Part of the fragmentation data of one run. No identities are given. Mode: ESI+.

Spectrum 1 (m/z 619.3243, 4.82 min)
107.0831, 38%
121.0741, 39%
142.0968, 38%
143.1051, 44%
155.1107, 47%
165.0931, 39%
167.0693, 45%
189.1089, 60%
223.1351, 43%
227.1256, 100%
245.1394, 58%
249.1593, 42%
274.1301, 39%
279.1815, 39%
302.9841, 45%
334.1984, 64%
335.1748, 38%
391.2002, 38%
432.2222, 70%
453.2520, 40%
472.2697, 39%
555.2974, 43%
555.3315, 53%
557.3467, 48%
560.2795, 39%
563.3903, 62%
617.3242, 55%
617.3762, 42%

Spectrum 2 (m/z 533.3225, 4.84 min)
125.0945, 48%
163.1109, 32%
171.0980, 36%
184.0845, 43%
195.1011, 32%
213.1089, 38%
243.1355, 33%
245.1351, 32%
254.1317, 40%
263.1697, 33%
293.1647, 32%
324.2006, 33%
333.1998, 35%
355.2041, 45%
359.2490, 34%
364.1859, 47%
373.2199, 63%
374.2238, 35%
387.1928, 33%
387.2447, 100%
393.1721, 36%
433.2039, 33%
442.2955, 36%
497.3175, 37%
515.2775, 60%
515.3183, 78%
517.3343, 84%
530.3225, 33%

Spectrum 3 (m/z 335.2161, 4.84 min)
100.0473, 23%
125.0973, 22%
127.1122, 22%
165.1238, 14%
171.1402, 24%
177.0893, 17%
177.1609, 15%
205.0639, 20%
219.2109, 17%
249.1373, 13%
255.1550, 14%
257.1342, 24%
258.1476, 15%
259.0186, 9%
263.0566, 24%
265.1343, 17%
266.1048, 10%
273.1385, 12%
283.2055, 12%
291.2040, 15%
301.0978, 12%
318.1690, 17%
333.1528, 25%
333.2052, 12%
335.2157, 100%

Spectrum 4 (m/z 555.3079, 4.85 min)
123.0874, 23%
143.1027, 24%
157.0788, 43%
172.1055, 24%
189.1089, 39%
217.1048, 39%
222.0536, 22%
233.1298, 25%
235.1013, 22%
239.1647, 26%
277.2018, 22%
281.0980, 24%
283.1485, 26%
319.1964, 22%
337.2159, 27%
349.2358, 22%
359.2357, 22%
361.2390, 39%
373.2103, 32%
377.3111, 22%
384.2126, 23%
395.1965, 22%
410.2301, 27%
413.2571, 30%
508.4989, 29%
510.2428, 23%
511.2104, 27%
555.3102, 100%

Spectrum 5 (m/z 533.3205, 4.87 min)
99.0438, 73%
117.0714, 55%
125.0905, 49%
130.9805, 57%
163.1184, 76%
171.0984, 57%
171.1193, 63%
189.0568, 57%
193.0813, 57%
195.1149, 51%
211.1628, 69%
216.1053, 73%
217.1429, 67%
219.1665, 59%
272.1387, 67%
275.1167, 51%
299.2103, 67%
309.2031, 65%
331.1833, 57%
365.6542, 67%
369.1546, 55%
387.2468, 67%
443.9721, 63%
451.3077, 65%
504.3665, 76%
521.2459, 51%
530.3102, 51%
531.3163, 100%

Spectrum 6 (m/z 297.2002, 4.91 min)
91.8999, 11%
93.0663, 29%
95.9450, 19%
127.1143, 28%
141.0872, 22%
149.1276, 16%
163.1107, 23%
173.1362, 18%
211.1281, 32%
225.0727, 18%
245.1797, 14%
253.9220, 14%
277.2214, 16%
278.2071, 20%
279.1613, 19%
279.2263, 23%
281.1279, 31%
295.1934, 29%
297.2017, 100%

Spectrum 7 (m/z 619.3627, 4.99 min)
135.1037, 43%
175.1310, 43%
177.1026, 63%
186.9462, 46%
189.1117, 100%
205.0868, 46%
227.1336, 56%
247.9318, 44%
251.1311, 49%
283.9165, 51%
310.1650, 56%
326.1292, 47%
348.2243, 54%
367.1145, 54%
385.2400, 41%
387.2086, 41%
391.9609, 44%
395.3194, 47%
456.0036, 57%
461.1981, 47%
472.1857, 46%
540.0175, 51%
549.3688, 43%
561.3030, 49%
581.3168, 66%
583.3436, 43%
602.3754, 44%
617.3404, 54%

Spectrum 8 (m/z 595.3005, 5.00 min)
109.0701, 57%
167.1051, 59%
185.1153, 53%
209.0770, 90%
210.0790, 50%
224.0789, 47%
227.1364, 66%
249.1520, 50%
266.1176, 55%
275.1298, 53%
346.1311, 50%
353.2028, 52%
381.1230, 47%
392.2050, 47%
407.2045, 71%
411.2351, 45%
421.2485, 47%
428.2151, 52%
439.2388, 47%
477.2401, 47%
507.0445, 47%
517.2795, 48%
523.7631, 59%
557.2615, 45%
560.3215, 50%
565.5947, 62%
579.3602, 62%
593.3399, 100%

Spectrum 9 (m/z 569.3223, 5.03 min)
165.0547, 8%
171.0803, 7%
194.0844, 8%
209.0442, 7%
227.1061, 9%
231.1273, 9%
239.1801, 7%
246.1225, 8%
273.1879, 7%
275.1598, 8%
291.0986, 10%
305.0988, 9%
333.1616, 8%
353.1544, 10%
387.2556, 7%
397.0832, 11%
409.2210, 26%
430.2660, 8%
470.3352, 8%
487.1189, 8%
498.2181, 10%
535.3441, 8%
551.3029, 7%
553.3013, 9%
566.3755, 16%
567.3013, 11%
567.3424, 12%
569.3297, 100%

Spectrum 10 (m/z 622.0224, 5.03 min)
83.0465, 17%
167.9946, 17%
181.1565, 23%
199.1048, 19%
207.0851, 17%
225.1506, 23%
227.9442, 17%
248.9110, 18%
254.9228, 21%
272.9411, 21%
309.1542, 17%
331.1871, 23%
336.1818, 18%
337.1245, 23%
360.1535, 19%
363.1682, 41%
394.2232, 18%
420.2538, 17%
433.2744, 18%
437.2048, 21%
457.0502, 25%
475.9926, 33%
511.2059, 19%
569.3192, 22%
573.3033, 22%
601.3030, 18%
620.3908, 17%
622.0308, 100%

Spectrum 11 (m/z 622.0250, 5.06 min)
111.1181, 19%
129.0732, 26%
179.0720, 26%
189.1063, 20%
227.1243, 20%
228.1339, 18%
229.8969, 20%
233.0692, 20%
243.9437, 20%
252.1516, 19%
285.9437, 22%
287.9509, 21%
293.1718, 20%
314.2102, 18%
333.1837, 22%
340.6626, 21%
353.9592, 19%
366.2185, 20%
389.1589, 19%
455.9741, 21%
498.9834, 24%
539.9965, 20%
607.3643, 18%
618.9908, 26%
619.3475, 22%
619.4185, 32%
620.4030, 30%
622.0322, 100%

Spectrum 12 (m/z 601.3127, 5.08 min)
91.0505, 35%
125.0940, 32%
141.0896, 39%
171.1027, 59%
189.1099, 56%
190.1159, 34%
201.1642, 28%
203.1207, 32%
207.0822, 28%
207.1395, 32%
209.1449, 27%
223.0934, 26%
227.1261, 100%
239.1308, 35%
254.9164, 28%
319.1857, 28%
387.2516, 38%
397.2159, 43%
413.2170, 65%
414.2224, 52%
415.2325, 36%
473.2073, 32%
498.2536, 29%
503.2939, 30%
583.3146, 94%
584.3215, 39%
598.3504, 36%
599.3073, 40%

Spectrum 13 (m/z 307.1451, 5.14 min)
91.0508, 45%
97.0310, 43%
97.1016, 35%
136.0872, 28%
149.0965, 72%
161.0956, 38%
167.1418, 28%
171.0781, 40%
189.1066, 31%
189.1258, 42%
190.1213, 51%
227.0647, 45%
231.0553, 29%
235.0836, 45%
236.8855, 25%
244.7940, 23%
245.0496, 29%
245.0734, 100%
245.1431, 35%
251.1821, 29%
263.0784, 100%
264.0808, 48%
271.0270, 22%
271.2139, 52%
284.2226, 17%
291.2183, 37%
307.1427, 38%

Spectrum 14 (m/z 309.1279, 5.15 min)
92.0569, 10%
115.0742, 5%
125.0954, 15%
137.0600, 18%
139.0349, 13%
165.1063, 16%
185.1349, 9%
189.1176, 16%
207.0570, 17%
209.0447, 14%
227.0467, 12%
238.2176, 16%
263.0818, 17%
264.0919, 12%
267.0712, 13%
289.1456, 15%
291.1776, 32%
292.2149, 18%
293.2098, 25%
307.1554, 19%
307.2112, 8%
309.1299, 100%

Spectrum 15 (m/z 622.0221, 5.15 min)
109.0664, 52%
123.1187, 48%
165.0935, 46%
184.9561, 45%
223.1416, 42%
229.1237, 42%
259.0770, 51%
272.1429, 46%
293.1689, 44%
305.1309, 42%
309.1390, 45%
315.1328, 44%
353.9604, 44%
355.1754, 42%
373.9657, 46%
384.2448, 56%
407.2079, 52%
411.1961, 45%
458.2443, 51%
460.3612, 42%
501.3270, 48%
527.4266, 45%
540.0141, 46%
547.2996, 45%
568.6841, 44%
601.3455, 48%
619.3401, 68%
619.3875, 100%

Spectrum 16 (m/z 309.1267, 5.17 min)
85.0294, 69%
95.0871, 78%
139.1195, 94%
181.1196, 67%
189.0165, 39%
223.1627, 39%
228.0533, 44%
247.0898, 61%
263.1448, 69%
263.1932, 47%
264.1019, 86%
277.1464, 100%
279.1991, 67%
291.1642, 64%
291.2027, 61%
293.2033, 75%
303.1516, 75%
307.1068, 75%
307.1906, 92%

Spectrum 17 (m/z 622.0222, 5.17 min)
190.9737, 18%
191.1196, 15%
227.1339, 16%
272.0971, 18%
277.1331, 19%
285.1267, 17%
291.1065, 15%
311.9453, 24%
315.1685, 16%
325.1966, 16%
327.0407, 16%
339.9067, 20%
365.0847, 15%
373.9545, 16%
405.1934, 15%
419.2476, 15%
421.2603, 18%
443.3783, 15%
452.2365, 15%
459.3623, 15%
475.9833, 17%
501.2784, 20%
504.0556, 19%
540.0057, 18%
603.4117, 17%
605.3701, 17%
619.3783, 15%
622.0258, 100%

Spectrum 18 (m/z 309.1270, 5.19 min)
121.1006, 78%
123.1163, 94%
125.0953, 47%
127.0361, 53%
148.9407, 17%
163.0501, 58%
166.0774, 83%
170.0947, 58%
175.1339, 69%
184.0740, 44%
188.0372, 69%
204.0730, 31%
262.0857, 64%
264.2146, 86%
273.1883, 75%
277.2188, 83%
278.0749, 33%
283.0853, 58%
291.2002, 89%
292.1942, 72%
293.1277, 100%
293.2436, 39%
306.8864, 33%

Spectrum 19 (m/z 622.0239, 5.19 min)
153.0888, 18%
184.1199, 19%
189.1103, 41%
203.1210, 19%
206.9650, 23%
208.1040, 23%
217.0846, 21%
227.1293, 50%
254.9200, 22%
269.9393, 19%
382.2132, 20%
397.2234, 30%
415.2329, 67%
415.3169, 20%
416.2337, 30%
437.2122, 43%
549.2482, 20%
570.4087, 19%
585.2725, 23%
585.3276, 70%
586.3271, 32%
614.9020, 19%
618.3439, 25%
619.3000, 22%
619.3808, 26%
619.4325, 19%
620.2991, 23%
622.0292, 100%

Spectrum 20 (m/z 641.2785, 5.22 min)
95.0847, 24%
143.1026, 25%
187.0332, 22%
203.0695, 23%
227.0594, 72%
227.1279, 39%
227.1960, 24%
244.2234, 19%
249.1434, 21%
255.1008, 19%
263.0747, 57%
313.1904, 21%
316.6751, 20%
319.0966, 20%
371.1661, 20%
375.1863, 19%
383.2683, 29%
397.1505, 21%
400.2202, 18%
439.2285, 21%
453.1819, 48%
455.1658, 20%
471.1964, 54%
562.0152, 23%
612.3207, 19%
625.2701, 20%
639.3441, 24%
641.2800, 100%

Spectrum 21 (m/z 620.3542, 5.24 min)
125.0962, 29%
127.0448, 27%
165.0905, 26%
167.1001, 28%
172.1211, 26%
190.1180, 28%
227.1286, 72%
228.1284, 31%
245.1377, 26%
306.1815, 27%
335.1892, 51%
337.1573, 28%
380.2168, 52%
397.2202, 100%
401.2329, 27%
415.2273, 85%
416.2328, 60%
429.2256, 71%
429.2586, 31%
461.2791, 27%
536.2890, 33%
541.0219, 28%
567.3138, 68%
581.3563, 29%
585.3264, 31%
603.3277, 37%
617.3452, 32%
620.3623, 37%

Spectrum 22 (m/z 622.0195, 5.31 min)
107.0826, 61%
138.0989, 59%
143.1025, 61%
144.9547, 61%
155.1130, 61%
173.0627, 80%
176.1151, 59%
220.1255, 64%
226.9137, 98%
227.1268, 73%
248.9232, 82%
249.9202, 66%
254.1662, 59%
301.6815, 61%
315.1562, 70%
332.9502, 77%
346.1049, 100%
370.2685, 82%
397.6939, 68%
411.9660, 75%
414.1436, 61%
416.2333, 64%
464.2558, 66%
475.7616, 68%
478.9771, 66%
540.0033, 86%
573.3071, 70%
611.7781, 77%

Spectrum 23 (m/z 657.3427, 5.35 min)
109.0639, 25%
171.1022, 36%
177.0918, 23%
189.1130, 21%
190.1180, 24%
195.1066, 26%
211.1571, 28%
223.1380, 21%
225.1423, 21%
227.1282, 100%
251.1056, 28%
320.1576, 22%
338.0940, 25%
361.1555, 24%
397.2186, 33%
403.2379, 25%
415.2173, 25%
426.2517, 24%
451.2280, 57%
469.2342, 60%
483.3176, 24%
529.4667, 25%
602.7734, 27%
622.3388, 24%
637.2987, 23%
639.3405, 43%
640.2834, 22%
657.3440, 32%

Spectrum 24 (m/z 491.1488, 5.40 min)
105.0352, 17%
106.0354, 4%
129.0574, 4%
149.0599, 23%
150.0655, 5%
160.9873, 4%
179.0013, 4%
193.1231, 4%
197.0107, 4%
215.0212, 9%
249.0401, 4%
267.0558, 7%
274.1930, 3%
285.0664, 8%
286.0583, 3%
295.1530, 3%
327.0572, 4%
334.0963, 100%
335.0977, 16%
336.0928, 6%
345.0676, 4%
353.0679, 6%
371.0815, 10%
389.0865, 9%
390.0977, 5%
475.1078, 20%
476.1121, 6%
477.2671, 5%

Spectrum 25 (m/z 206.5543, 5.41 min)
105.0334, 100%
160.9899, 71%
165.9926, 20%
178.9992, 44%
195.0449, 34%
197.0093, 62%
204.0672, 37%

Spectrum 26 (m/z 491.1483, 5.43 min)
105.0337, 16%
106.0323, 6%
149.0585, 15%
160.9899, 11%
189.0871, 4%
197.0115, 8%
249.0413, 4%
285.0702, 6%
299.1934, 4%
334.0956, 100%
334.1584, 4%
334.3805, 4%
335.0976, 21%
336.0972, 11%
336.1746, 4%
337.0632, 4%
371.0787, 16%
372.0746, 4%
390.0982, 4%
397.0913, 5%
441.0735, 4%
445.2953, 4%
466.7316, 5%
475.1061, 15%
476.0623, 4%
477.1129, 4%
481.2166, 4%
488.2669, 6%

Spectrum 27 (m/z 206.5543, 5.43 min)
77.0380, 16%
105.0338, 100%
106.0382, 11%
179.0026, 8%
181.0092, 8%
195.0428, 13%
197.0116, 15%
198.0133, 12%

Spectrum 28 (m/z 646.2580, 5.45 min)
105.0298, 9%
125.0928, 9%
149.0601, 87%
150.0663, 10%
227.1121, 7%
233.1085, 8%
243.1696, 8%
259.1693, 7%
259.2430, 8%
272.1552, 7%
281.2416, 9%
297.1506, 8%
297.1815, 7%
311.2235, 8%
315.1219, 59%
316.1267, 15%
317.1168, 7%
332.1550, 12%
333.1527, 15%
335.2330, 7%
337.1064, 100%
367.2059, 7%
379.2128, 8%
415.1499, 8%
455.2298, 8%
482.2391, 9%
643.3108, 7%
643.3512, 9%

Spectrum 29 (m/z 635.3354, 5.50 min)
125.0951, 20%
169.0909, 18%
183.1374, 20%
191.1410, 19%
217.0873, 24%
218.0714, 18%
225.1118, 20%
233.1482, 20%
249.1093, 24%
279.1939, 21%
286.1591, 19%
319.1823, 20%
319.2224, 21%
321.2457, 18%
337.0990, 50%
337.2344, 22%
345.0986, 22%
353.1658, 18%
402.2191, 19%
410.2185, 19%
415.2191, 18%
449.2586, 24%
473.3245, 19%
475.2328, 20%
549.2523, 20%
633.3645, 19%
633.4166, 21%
635.3433, 100%

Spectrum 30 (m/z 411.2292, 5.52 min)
76.9699, 70%
97.0562, 70%
99.0479, 97%
106.0733, 57%
135.1146, 97%
141.0921, 54%
171.0986, 51%
184.1035, 54%
193.1672, 68%
208.0722, 57%
212.0611, 70%
213.0570, 59%
235.0251, 78%
251.1150, 57%
276.0360, 46%
277.2317, 78%
300.1863, 81%
319.1111, 100%
327.1261, 59%
335.1020, 84%
340.2435, 51%
346.9471, 78%
351.2112, 59%
373.3412, 51%
393.2907, 84%
395.6600, 59%
409.0577, 65%
409.2913, 70%

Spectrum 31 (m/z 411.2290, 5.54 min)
123.0786, 13%
129.0708, 20%
143.0908, 4%
159.0995, 25%
159.1598, 17%
163.1109, 17%
191.1051, 11%
195.0594, 14%
211.0935, 17%
231.0940, 14%
239.1431, 10%
249.2033, 19%
252.1387, 24%
267.0868, 22%
286.9108, 18%
295.2142, 16%
296.1799, 14%
307.0638, 12%
313.0779, 16%
341.1698, 18%
364.2202, 19%
365.2128, 11%
376.2443, 17%
377.2647, 13%
387.1850, 24%
407.6651, 8%
409.2509, 9%
411.2309, 100%

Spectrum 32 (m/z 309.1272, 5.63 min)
79.0541, 12%
99.0776, 12%
117.0929, 16%
137.0596, 13%
139.0791, 18%
151.1138, 12%
171.1219, 10%
193.1117, 9%
233.1541, 3%
249.1812, 11%
250.1000, 7%
275.2026, 12%
277.8752, 16%
288.0621, 14%
291.2487, 12%
292.1732, 10%
293.2159, 23%
306.2895, 7%
307.1789, 15%
309.1310, 100%

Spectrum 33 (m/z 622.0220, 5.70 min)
135.0828, 14%
183.1482, 23%
198.1113, 13%
209.1940, 18%
213.1616, 13%
219.0960, 12%
237.1578, 15%
265.1377, 13%
287.9507, 15%
289.9514, 15%
291.1599, 14%
291.1973, 13%
331.9596, 20%
349.1941, 15%
354.2857, 16%
375.1712, 14%
447.3126, 15%
456.9865, 15%
465.3086, 13%
475.9914, 20%
507.2513, 15%
559.0029, 12%
603.4244, 13%
603.8207, 20%
605.9366, 13%
619.3240, 13%
619.3762, 18%
622.0293, 100%

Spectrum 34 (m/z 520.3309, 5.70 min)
141.0897, 15%
161.0901, 18%
184.0702, 41%
207.1195, 14%
207.1539, 15%
209.0471, 14%
212.1017, 19%
219.1313, 21%
227.1272, 27%
239.0631, 17%
262.8500, 17%
309.2138, 17%
333.2016, 21%
335.1201, 17%
337.2657, 20%
351.1850, 16%
360.1876, 16%
381.2245, 15%
391.2555, 18%
455.9270, 15%
463.2489, 20%
484.2093, 23%
498.4976, 21%
500.2874, 18%
501.3080, 15%
507.4980, 17%
517.2645, 20%
520.3378, 100%

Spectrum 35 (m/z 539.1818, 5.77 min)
131.0696, 11%
134.0895, 8%
151.0700, 9%
161.1004, 12%
169.1169, 9%
185.1264, 10%
201.1221, 9%
217.1931, 8%
263.1700, 8%
273.0631, 11%
282.2213, 8%
289.1891, 8%
292.2383, 14%
313.1839, 9%
324.0790, 11%
349.1878, 9%
351.1181, 10%
392.2175, 10%
399.2414, 11%
418.1872, 8%
449.2082, 10%
494.3943, 11%
505.3518, 8%
507.3235, 13%
526.6165, 10%
537.2897, 15%
537.3357, 17%
539.1876, 100%

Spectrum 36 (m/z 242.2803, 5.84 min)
107.0870, 100%
112.1112, 68%
113.0578, 42%
121.0633, 79%
147.1090, 66%
162.1029, 92%
189.0955, 74%
197.1569, 87%
219.0697, 74%
223.1324, 79%
225.2166, 26%

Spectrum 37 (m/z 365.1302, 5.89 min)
151.0966, 9%
181.1591, 6%
214.1395, 6%
219.1075, 7%
236.1711, 7%
250.2007, 5%
283.1215, 7%
291.1902, 6%
303.1294, 5%
311.2620, 6%
355.1893, 6%
360.9549, 3%
363.2172, 4%
365.1347, 100%

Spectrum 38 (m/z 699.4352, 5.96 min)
163.0728, 25%
166.0952, 18%
189.0980, 12%
253.1296, 12%
265.1021, 11%
293.2059, 13%
300.1794, 13%
302.1528, 11%
305.1198, 17%
309.1649, 14%
321.2243, 13%
347.1178, 12%
369.2506, 11%
379.1859, 12%
437.3382, 11%
446.0858, 15%
483.3071, 15%
565.3681, 11%
585.3298, 12%
619.3291, 11%
619.8595, 12%
654.7366, 13%
657.4758, 14%
662.3461, 12%
679.4297, 13%
695.4227, 12%
697.4132, 14%
699.4402, 100%

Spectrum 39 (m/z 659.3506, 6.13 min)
163.0754, 19%
169.0858, 17%
172.1187, 13%
191.1025, 15%
227.0373, 14%
267.1781, 15%
317.2083, 20%
318.2119, 16%
319.9977, 17%
338.2190, 15%
339.1829, 16%
348.1762, 18%
353.2445, 14%
365.1344, 100%
366.1004, 15%
366.1440, 46%
389.2335, 14%
419.2994, 19%
420.2868, 19%
431.3080, 20%
450.3400, 15%
461.3822, 17%
469.3082, 14%
472.3460, 18%
472.7659, 14%
557.3470, 14%
645.3688, 14%
657.3862, 15%

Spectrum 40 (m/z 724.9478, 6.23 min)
87.0442, 53%
89.0614, 54%
121.0609, 59%
131.0694, 47%
161.1152, 58%
166.0873, 63%
177.1125, 51%
219.1164, 54%
221.1611, 59%
227.1329, 47%
232.1273, 56%
247.1989, 100%
259.2108, 63%
265.1601, 56%
289.6866, 51%
291.1562, 66%
292.2344, 54%
395.1962, 63%
448.1317, 54%
631.3350, 49%
640.4194, 61%
655.8063, 56%
688.2404, 49%
690.3893, 49%
714.4549, 54%
721.3785, 58%
722.3937, 51%
724.9559, 92%

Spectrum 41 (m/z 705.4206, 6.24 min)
133.0857, 19%
134.0823, 18%
159.1094, 21%
177.0971, 18%
207.1021, 49%
228.1245, 20%
240.1171, 21%
261.1864, 19%
279.1723, 21%
291.2275, 26%
309.1918, 23%
347.2102, 19%
397.2337, 18%
407.1905, 21%
407.2399, 18%
413.2730, 18%
420.2290, 20%
452.2261, 20%
593.6794, 23%
606.9855, 20%
649.4905, 18%
685.8601, 18%
687.3839, 18%
695.4218, 26%
701.9438, 22%
702.9332, 27%
703.4602, 22%
705.4137, 100%

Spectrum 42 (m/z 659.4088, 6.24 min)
101.0697, 71%
133.0808, 78%
150.0654, 84%
153.1303, 62%
163.1158, 80%
166.0796, 84%
171.1114, 62%
187.1176, 80%
195.1260, 71%
217.1252, 62%
217.1633, 60%
227.1210, 80%
231.1756, 76%
245.2203, 67%
249.1905, 60%
263.2341, 60%
274.0870, 76%
279.1779, 78%
313.1974, 60%
315.2202, 64%
367.2591, 96%
393.1560, 67%
402.1947, 71%
413.2528, 62%
521.3549, 67%
618.3672, 100%
650.3968, 67%
659.4166, 91%

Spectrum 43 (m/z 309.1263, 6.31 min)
135.0783, 24%
153.0024, 16%
183.1024, 21%
211.1747, 16%
237.1089, 15%
248.1200, 15%
255.9128, 21%
291.2620, 21%
309.1270, 100%

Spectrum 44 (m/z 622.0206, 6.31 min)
183.1159, 24%
191.9596, 26%
195.0707, 29%
231.9396, 23%
233.1513, 26%
241.9509, 25%
245.9134, 24%
252.1863, 28%
259.2047, 24%
274.9420, 28%
291.6903, 44%
305.1755, 27%
309.1964, 23%
319.2287, 26%
334.9490, 25%
340.9309, 27%
367.1909, 27%
393.9784, 26%
444.2958, 28%
449.2334, 29%
450.2174, 31%
512.1207, 23%
539.9962, 28%
598.3331, 25%
600.1612, 36%
619.2301, 24%
620.3208, 33%
622.0258, 100%

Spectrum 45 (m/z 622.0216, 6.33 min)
173.1340, 26%
181.1219, 22%
189.0900, 27%
191.1053, 22%
225.9285, 22%
239.1052, 25%
244.9215, 22%
254.1923, 29%
259.9942, 22%
265.0796, 20%
269.9327, 21%
275.1403, 20%
287.9417, 36%
331.9464, 22%
341.2327, 25%
349.1395, 24%
368.1955, 22%
427.2275, 22%
455.3196, 34%
461.2840, 21%
540.0024, 21%
541.0058, 23%
549.3647, 33%
558.0292, 23%
618.3734, 22%
619.4414, 21%
620.3823, 29%
622.0229, 100%

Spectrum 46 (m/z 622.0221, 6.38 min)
125.0638, 15%
213.1148, 15%
233.1479, 22%
244.9303, 17%
245.1267, 21%
247.8844, 15%
250.9067, 15%
251.1718, 20%
269.9321, 24%
307.9576, 18%
309.2274, 22%
319.2296, 17%
321.1489, 20%
323.2579, 16%
357.0946, 16%
372.2487, 20%
393.0138, 16%
393.9579, 18%
419.2497, 18%
459.1085, 17%
477.9814, 20%
488.3455, 17%
540.0023, 19%
557.9998, 19%
561.3778, 22%
583.4321, 16%
620.4934, 18%
622.0269, 100%

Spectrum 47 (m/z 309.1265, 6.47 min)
145.0652, 30%
149.0936, 21%
205.1037, 17%
255.1676, 28%
273.1483, 21%
283.8760, 14%
293.2226, 12%
307.2207, 20%
309.1274, 100%

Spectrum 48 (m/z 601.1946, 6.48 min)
88.0486, 35%
213.1149, 48%
217.1487, 48%
224.9175, 56%
227.0190, 46%
233.0780, 40%
239.1461, 48%
261.1030, 100%
276.2045, 35%
289.1413, 35%
371.1585, 37%
373.1139, 52%
381.0830, 63%
382.0918, 46%
394.1084, 62%
395.2399, 44%
415.2585, 42%
429.3410, 37%
479.1607, 56%
519.4561, 42%
554.4164, 62%
556.9750, 56%
569.3712, 44%
572.9025, 46%
582.2160, 50%
584.3467, 40%
585.3629, 52%
599.2875, 37%

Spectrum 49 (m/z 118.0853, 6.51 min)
118.0863, 100%

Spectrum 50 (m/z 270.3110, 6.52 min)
97.1053, 16%
133.9742, 10%
137.0574, 14%
137.0971, 15%
209.0818, 16%
216.8674, 3%
237.1886, 22%
270.3129, 100%

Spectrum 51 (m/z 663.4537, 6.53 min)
140.0627, 20%
147.1065, 14%
154.0857, 13%
158.1014, 14%
170.1154, 17%
171.0882, 24%
177.1212, 24%
185.1400, 16%
225.1209, 13%
229.1245, 18%
234.1681, 16%
241.0627, 20%
263.1182, 21%
323.1511, 16%
335.1823, 16%
369.2010, 19%
377.1799, 14%
423.7520, 18%
445.2955, 19%
471.3770, 19%
475.2764, 18%
482.3577, 14%
513.3338, 18%
590.8306, 18%
609.4251, 14%
641.8525, 21%
661.3208, 29%
663.4600, 100%

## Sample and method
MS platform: maXis
Run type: blank
Method: reverse phase C18, positive ESI, Maxis Impact II
Dataset: Lululemon clothes study
Accession: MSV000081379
